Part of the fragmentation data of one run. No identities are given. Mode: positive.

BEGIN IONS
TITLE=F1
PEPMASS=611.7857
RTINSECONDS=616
145.073 44
149.065 65
167.057 62
209.030 49
221.086 79
223.059 67
239.094 102
239.135 50
240.095 43
263.246 44
357.069 46
363.197 43
404.342 48
493.022 46
553.284 52
584.292 77
599.225 74
609.360 68
611.788 999
END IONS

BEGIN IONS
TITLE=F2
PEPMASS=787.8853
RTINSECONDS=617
103.076 207
104.084 64
119.088 49
146.073 51
147.107 104
163.056 63
192.084 49
195.058 54
205.097 51
207.037 51
207.086 84
208.089 50
221.097 54
241.150 49
363.199 84
407.232 59
419.221 55
434.157 48
621.191 50
702.731 56
705.770 71
729.368 49
732.321 55
747.359 53
774.692 69
785.903 59
786.066 62
787.884 999
END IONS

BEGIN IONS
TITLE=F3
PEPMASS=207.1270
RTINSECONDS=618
82.029 116
83.064 108
84.044 103
93.064 90
104.068 82
107.059 81
107.087 82
120.047 72
120.082 74
123.090 96
124.088 296
125.071 121
136.079 72
147.096 85
148.090 999
149.067 134
149.094 333
150.068 410
151.080 72
161.076 94
162.102 88
163.081 78
163.129 77
165.115 399
166.101 140
166.118 78
166.139 74
167.115 75
END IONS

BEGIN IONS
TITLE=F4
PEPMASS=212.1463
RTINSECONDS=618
92.050 115
93.058 169
103.058 98
107.061 79
107.085 87
114.091 99
118.066 93
119.075 87
120.082 999
121.084 200
130.069 101
133.078 119
135.103 140
143.085 81
152.063 79
153.064 81
160.104 99
167.076 87
169.090 287
170.096 510
171.102 96
172.075 88
172.093 82
180.074 79
182.131 82
196.142 112
198.101 87
212.146 808
END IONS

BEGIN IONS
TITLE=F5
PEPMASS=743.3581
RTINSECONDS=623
81.057 64
99.083 105
103.075 177
121.062 60
147.103 84
151.090 86
163.067 95
173.107 67
181.075 60
191.082 65
193.096 58
208.131 69
209.024 61
237.082 93
255.094 76
271.159 73
275.149 87
283.050 69
297.211 68
299.065 117
345.190 61
387.342 63
422.254 59
554.399 75
600.357 88
740.344 61
741.846 61
743.354 999
END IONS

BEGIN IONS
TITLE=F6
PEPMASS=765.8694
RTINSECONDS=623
102.070 214
103.076 628
117.057 159
147.103 154
173.099 136
188.098 115
221.141 119
227.037 257
231.119 115
237.085 124
239.095 297
240.080 136
275.155 194
286.004 124
287.007 119
319.175 150
364.211 136
539.252 167
641.315 154
656.304 124
689.333 142
754.465 122
762.663 126
762.705 212
763.037 214
763.552 175
763.701 227
765.868 999
END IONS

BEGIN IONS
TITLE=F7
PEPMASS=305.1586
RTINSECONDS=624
101.059 119
123.113 66
124.087 53
134.054 75
149.068 77
153.075 59
165.115 88
170.103 55
172.090 64
200.109 83
207.062 77
208.099 62
214.067 55
217.062 70
243.197 88
244.100 75
245.145 79
245.204 55
261.188 90
261.220 84
303.141 287
305.158 999
END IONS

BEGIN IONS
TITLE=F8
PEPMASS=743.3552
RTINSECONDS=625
80.058 122
103.078 365
117.093 95
123.093 279
135.071 97
146.099 128
149.048 93
167.057 119
176.064 95
177.113 90
191.057 92
207.034 103
208.065 95
225.039 127
252.142 106
283.832 109
321.128 98
377.199 95
387.346 131
456.218 103
526.346 92
583.273 98
664.034 125
673.249 123
684.459 104
699.327 93
741.241 98
743.350 999
END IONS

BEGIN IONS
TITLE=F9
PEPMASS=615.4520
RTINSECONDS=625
124.081 13
147.048 16
150.077 13
172.096 17
178.946 13
186.080 19
233.116 13
234.106 13
239.094 12
259.161 12
301.072 20
307.272 14
313.178 15
361.246 17
371.233 15
381.349 14
417.341 14
440.295 14
554.393 14
555.392 13
557.379 19
585.561 23
592.819 15
612.281 13
612.812 14
613.444 36
613.920 13
615.451 999
END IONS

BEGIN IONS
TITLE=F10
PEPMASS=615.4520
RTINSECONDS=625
87.050 22
111.040 13
123.082 14
147.103 32
159.078 13
171.082 18
172.095 27
195.029 16
222.081 16
245.120 15
282.962 14
297.203 18
319.221 16
332.343 14
382.192 21
398.298 15
407.202 16
435.315 14
451.237 16
458.356 15
509.411 15
571.406 14
600.437 23
612.423 18
612.561 15
612.789 15
613.436 35
615.451 999
END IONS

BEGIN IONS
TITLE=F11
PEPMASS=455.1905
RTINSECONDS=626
125.135 33
134.107 42
141.068 34
147.946 33
151.089 39
151.148 33
155.074 38
161.065 41
172.093 33
182.069 43
186.126 68
189.132 41
205.198 44
216.157 40
217.196 33
229.108 36
249.158 34
254.098 43
270.232 32
279.119 32
315.159 36
369.110 35
396.178 35
398.246 37
414.279 36
418.059 33
453.331 38
455.192 999
END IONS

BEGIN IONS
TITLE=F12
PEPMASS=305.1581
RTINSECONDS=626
86.060 104
106.071 107
123.091 72
124.090 97
125.107 115
127.992 60
132.077 70
135.041 72
148.093 102
154.068 92
170.062 77
173.067 63
202.111 60
206.113 80
211.954 72
212.142 65
217.146 67
223.114 102
224.196 74
226.106 97
229.177 82
233.067 60
246.885 63
248.117 55
259.167 74
303.144 159
303.250 94
305.160 999
END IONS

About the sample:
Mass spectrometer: maXis
Run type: blank
Method: C18 reversed phase, positive mode, LC-MS/MS, maXis Impact
Study: Swab background analysis of catchall buccal swabs
